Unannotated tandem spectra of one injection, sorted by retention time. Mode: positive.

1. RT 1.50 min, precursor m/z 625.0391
Ion m/z, Relative intensity
125.991, 2
290.926, 2
331.954, 3
351.961, 2
373.965, 2
393.970, 6
413.976, 2
415.976, 3
455.985, 5
475.994, 5
477.990, 7
540.006, 17
541.007, 6
558.017, 6
622.028, 100
623.032, 39

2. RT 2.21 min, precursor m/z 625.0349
Ion m/z, Relative intensity
287.948, 2
309.951, 2
331.954, 3
351.958, 2
393.969, 5
413.978, 2
415.975, 2
455.984, 4
475.994, 5
477.988, 6
478.989, 2
540.006, 14
541.009, 4
558.015, 5
622.029, 100
623.031, 32

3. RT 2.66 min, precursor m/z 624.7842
Ion m/z, Relative intensity
351.960, 2
393.970, 3
455.987, 3
475.993, 3
477.988, 6
540.006, 13
541.010, 3
558.017, 4
622.030, 100
623.032, 18

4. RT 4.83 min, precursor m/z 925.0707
Ion m/z, Relative intensity
85.054, 13
86.099, 11
103.057, 13
120.083, 11
129.106, 13
136.077, 11
151.051, 12
159.096, 11
229.127, 11
243.186, 12
272.131, 11
316.154, 11
357.945, 11
369.955, 12
378.971, 13
401.210, 12
410.232, 13
493.267, 11
682.808, 13
870.437, 11
922.009, 100
923.010, 44

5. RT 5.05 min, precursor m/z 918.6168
Ion m/z, Relative intensity
87.101, 38
110.080, 36
115.085, 86
120.080, 51
129.104, 35
181.133, 38
183.084, 35
199.127, 34
211.147, 49
226.117, 100
230.157, 35
280.164, 46
340.158, 41
362.677, 34
437.266, 47
474.294, 53
511.291, 34
512.287, 36
599.330, 37
684.367, 37
789.982, 55
818.501, 35

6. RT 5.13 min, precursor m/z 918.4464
Ion m/z, Relative intensity
101.074, 41
102.056, 48
115.088, 40
120.078, 100
183.149, 43
184.141, 56
197.129, 39
209.097, 53
211.143, 46
226.119, 51
226.143, 37
231.097, 38
243.109, 41
283.194, 38
324.232, 40
329.201, 38
453.251, 49
486.739, 38
499.767, 46
599.817, 38
759.057, 40
862.944, 39

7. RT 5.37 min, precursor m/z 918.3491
Ion m/z, Relative intensity
84.047, 64
120.083, 100
132.082, 48
136.076, 76
168.090, 43
175.068, 48
183.153, 65
199.146, 51
200.138, 50
234.173, 43
242.146, 60
280.171, 45
297.154, 43
308.189, 46
332.158, 50
365.217, 43
396.261, 46
418.237, 50
556.351, 48
572.821, 43
789.995, 50
791.404, 45

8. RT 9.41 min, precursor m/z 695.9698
Ion m/z, Relative intensity
87.043, 77
115.077, 29
117.090, 100
145.082, 27
146.097, 29
172.098, 26
184.893, 44
190.902, 35
203.068, 29
203.131, 70
205.132, 28
217.083, 28
226.949, 29
284.820, 58
366.876, 27
375.204, 27
404.014, 33
411.238, 27
422.023, 26
675.934, 28
676.612, 28
694.468, 35

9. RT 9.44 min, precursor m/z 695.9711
Ion m/z, Relative intensity
87.044, 73
117.091, 70
117.112, 42
118.094, 34
139.076, 35
148.987, 50
175.142, 33
200.122, 38
203.129, 100
217.088, 58
219.096, 33
342.766, 31
352.901, 32
369.798, 35
391.176, 31
417.240, 48
476.297, 45
533.330, 41
573.364, 33
649.413, 35
675.932, 35
693.614, 51

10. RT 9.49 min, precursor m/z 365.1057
Ion m/z, Relative intensity
80.038, 9
90.977, 10
107.963, 8
109.102, 8
130.061, 9
133.080, 9
135.120, 7
158.083, 11
165.132, 7
169.087, 11
182.892, 9
184.891, 26
199.175, 9
213.164, 10
223.090, 8
274.116, 9
305.081, 14
317.241, 8
363.090, 11
363.249, 8
363.340, 8
365.107, 100

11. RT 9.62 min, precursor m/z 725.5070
Ion m/z, Relative intensity
86.958, 26
87.045, 90
136.020, 29
145.091, 27
148.989, 43
157.124, 33
172.100, 29
175.135, 31
192.042, 29
203.132, 100
233.183, 56
258.717, 27
261.178, 55
340.399, 33
341.200, 55
417.244, 43
457.280, 31
475.300, 69
533.331, 35
649.417, 37
704.997, 55
709.479, 27

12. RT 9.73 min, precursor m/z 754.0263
Ion m/z, Relative intensity
87.045, 100
101.061, 34
115.081, 33
117.091, 53
145.088, 50
148.069, 32
175.141, 50
197.029, 32
203.133, 46
223.887, 34
226.953, 49
229.140, 31
233.176, 50
255.169, 33
261.175, 42
303.193, 31
341.201, 40
359.209, 34
417.241, 50
495.058, 34
733.995, 40
750.517, 36

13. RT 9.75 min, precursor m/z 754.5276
Ion m/z, Relative intensity
87.046, 100
87.066, 19
99.087, 18
175.134, 24
200.124, 23
203.132, 34
218.918, 19
226.959, 23
231.170, 19
233.180, 19
258.159, 18
261.175, 25
319.212, 18
391.293, 16
417.244, 30
447.383, 16
452.126, 16
475.298, 34
533.331, 21
536.442, 17
591.367, 20
734.011, 19

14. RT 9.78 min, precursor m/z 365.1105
Ion m/z, Relative intensity
105.072, 9
111.044, 10
124.125, 11
128.056, 9
135.006, 11
146.973, 9
149.028, 10
158.080, 9
158.967, 15
161.015, 10
167.102, 9
182.896, 12
184.981, 10
188.090, 9
203.063, 10
254.146, 10
284.304, 13
305.096, 14
325.230, 10
363.153, 11
363.324, 10
365.112, 100

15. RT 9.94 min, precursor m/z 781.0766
Ion m/z, Relative intensity
87.047, 100
96.972, 15
99.080, 15
107.846, 14
117.093, 23
145.085, 20
157.125, 30
162.919, 19
184.895, 32
200.125, 15
203.133, 49
235.186, 15
319.212, 15
320.224, 14
342.198, 22
358.193, 14
359.219, 23
533.335, 17
563.295, 14
733.496, 14
765.507, 17
779.544, 19

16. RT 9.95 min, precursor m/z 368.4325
Ion m/z, Relative intensity
92.011, 7
95.087, 8
110.103, 9
116.051, 9
133.007, 9
164.000, 6
172.120, 8
184.889, 12
185.894, 10
210.189, 8
216.071, 7
228.086, 6
251.160, 6
268.266, 6
278.108, 6
279.166, 7
321.164, 8
324.363, 7
327.237, 7
352.811, 7
366.126, 9
368.432, 100

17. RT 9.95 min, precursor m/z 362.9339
Ion m/z, Relative intensity
85.030, 49
90.980, 68
121.103, 48
124.085, 45
158.966, 100
162.915, 48
190.080, 65
199.178, 47
206.091, 57
226.959, 52
245.076, 45
245.126, 52
249.114, 54
251.784, 47
275.241, 45
301.307, 54
306.077, 49
316.132, 48
316.160, 52
336.150, 52
337.029, 48
361.157, 66

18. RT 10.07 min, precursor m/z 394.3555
Ion m/z, Relative intensity
90.980, 15
91.064, 7
134.102, 15
157.000, 6
158.100, 6
158.969, 24
167.085, 5
168.040, 6
172.100, 8
184.898, 7
185.120, 5
189.054, 9
193.093, 7
202.998, 5
224.066, 5
226.956, 12
268.135, 5
323.256, 9
329.212, 7
348.191, 5
348.230, 5
394.355, 100

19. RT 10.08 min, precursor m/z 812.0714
Ion m/z, Relative intensity
87.047, 100
100.086, 38
117.093, 47
123.950, 26
145.091, 34
175.140, 40
200.126, 61
203.135, 86
226.952, 33
227.168, 29
261.177, 59
262.179, 37
319.219, 67
341.199, 47
342.787, 25
359.215, 43
417.256, 96
475.291, 32
591.381, 27
631.412, 44
708.469, 26
791.538, 37

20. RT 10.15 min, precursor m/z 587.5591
Ion m/z, Relative intensity
103.045, 5
107.967, 4
147.118, 4
148.987, 5
161.028, 4
163.002, 10
175.011, 4
213.026, 4
216.933, 5
227.981, 4
233.175, 4
239.105, 4
256.914, 5
270.896, 5
282.829, 5
284.825, 4
303.121, 4
341.706, 4
365.111, 6
438.307, 5
586.044, 4
587.560, 100

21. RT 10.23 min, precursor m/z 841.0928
Ion m/z, Relative intensity
46.967, 21
87.047, 100
100.084, 21
117.094, 29
145.093, 22
171.107, 19
175.133, 29
200.126, 69
203.133, 87
216.926, 20
233.179, 29
255.156, 24
261.175, 74
284.973, 26
398.151, 20
457.288, 28
475.294, 24
481.078, 21
591.385, 40
649.422, 32
821.069, 23
838.594, 24

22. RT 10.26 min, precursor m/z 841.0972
Ion m/z, Relative intensity
87.046, 100
88.052, 17
89.049, 16
117.094, 36
143.945, 17
145.087, 26
175.136, 21
200.129, 29
203.133, 45
238.942, 18
261.178, 46
341.202, 16
359.208, 22
399.245, 28
417.257, 17
475.295, 20
515.315, 18
533.343, 18
649.421, 18
707.480, 17
765.526, 23
766.507, 31

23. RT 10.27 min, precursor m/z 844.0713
Ion m/z, Relative intensity
87.046, 29
89.051, 16
171.103, 17
200.126, 34
203.132, 22
206.152, 13
216.835, 14
216.930, 22
229.149, 13
261.171, 15
298.976, 14
319.217, 21
341.205, 20
399.236, 17
476.313, 15
485.430, 13
533.348, 24
587.036, 13
591.390, 19
765.510, 22
841.497, 21
844.075, 100

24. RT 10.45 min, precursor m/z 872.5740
Ion m/z, Relative intensity
87.043, 48
117.088, 10
145.085, 11
159.121, 10
186.126, 10
200.122, 17
203.130, 30
226.954, 12
243.942, 15
255.154, 15
261.168, 11
319.212, 10
341.193, 10
399.238, 12
417.246, 28
464.900, 11
475.290, 23
515.319, 10
533.326, 13
591.365, 12
707.450, 19
872.575, 100

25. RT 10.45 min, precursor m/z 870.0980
Ion m/z, Relative intensity
87.046, 100
117.092, 46
158.965, 42
175.129, 60
177.126, 34
186.121, 26
193.015, 26
200.123, 29
203.129, 57
226.950, 87
261.171, 98
417.255, 34
475.281, 41
498.159, 26
533.323, 66
540.802, 27
589.367, 28
644.448, 28
679.447, 28
708.451, 49
735.480, 34
823.552, 37

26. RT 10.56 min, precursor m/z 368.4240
Ion m/z, Relative intensity
60.035, 8
90.978, 7
97.102, 10
113.070, 8
135.085, 7
162.996, 7
170.099, 7
184.891, 12
184.984, 8
191.180, 7
196.173, 8
231.094, 11
246.902, 8
256.285, 7
298.142, 6
301.182, 9
310.013, 7
311.145, 13
325.205, 9
355.280, 8
366.103, 8
368.424, 100

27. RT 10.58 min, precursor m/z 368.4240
Ion m/z, Relative intensity
85.065, 9
90.978, 8
107.968, 8
161.131, 8
162.998, 7
166.992, 7
167.123, 6
184.891, 18
199.177, 8
213.017, 6
231.090, 6
240.078, 6
268.246, 6
269.260, 8
283.214, 8
290.147, 7
320.196, 7
321.140, 7
324.324, 7
327.231, 6
329.894, 6
368.424, 100

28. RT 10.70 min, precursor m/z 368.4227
Ion m/z, Relative intensity
103.105, 5
111.081, 5
121.101, 5
135.004, 15
136.010, 5
142.937, 5
144.066, 6
148.984, 8
163.077, 5
172.100, 5
184.888, 7
200.954, 6
211.117, 5
231.100, 8
248.159, 5
256.937, 5
301.175, 5
301.225, 5
323.885, 6
357.204, 5
366.362, 5
368.423, 100

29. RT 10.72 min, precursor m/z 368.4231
Ion m/z, Relative intensity
97.102, 12
99.045, 8
121.929, 10
126.066, 8
135.122, 7
145.101, 7
148.124, 8
148.982, 8
164.002, 8
171.114, 7
231.138, 7
233.058, 7
255.135, 7
268.267, 7
287.158, 7
295.149, 8
301.142, 11
325.328, 8
327.229, 12
328.228, 7
366.309, 7
368.423, 100

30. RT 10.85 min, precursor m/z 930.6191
Ion m/z, Relative intensity
76.954, 16
87.044, 22
115.075, 17
145.088, 17
181.007, 14
195.100, 17
200.123, 18
203.134, 14
226.953, 24
229.139, 22
258.153, 17
261.169, 26
279.161, 16
291.221, 15
315.121, 14
316.713, 19
341.187, 22
362.935, 21
401.143, 16
417.250, 23
475.289, 14
930.618, 100

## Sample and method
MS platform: maXis
Study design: Untargeted LC-MS metabolomics of human breast milk samples to detect maternal drugs and dietary compounds in milk. The runs are milk samples from mothers plus blanks; there is no experimental group design.
Sample: method: RPLC positive mode, maXis impact HD; run type: blank
Title: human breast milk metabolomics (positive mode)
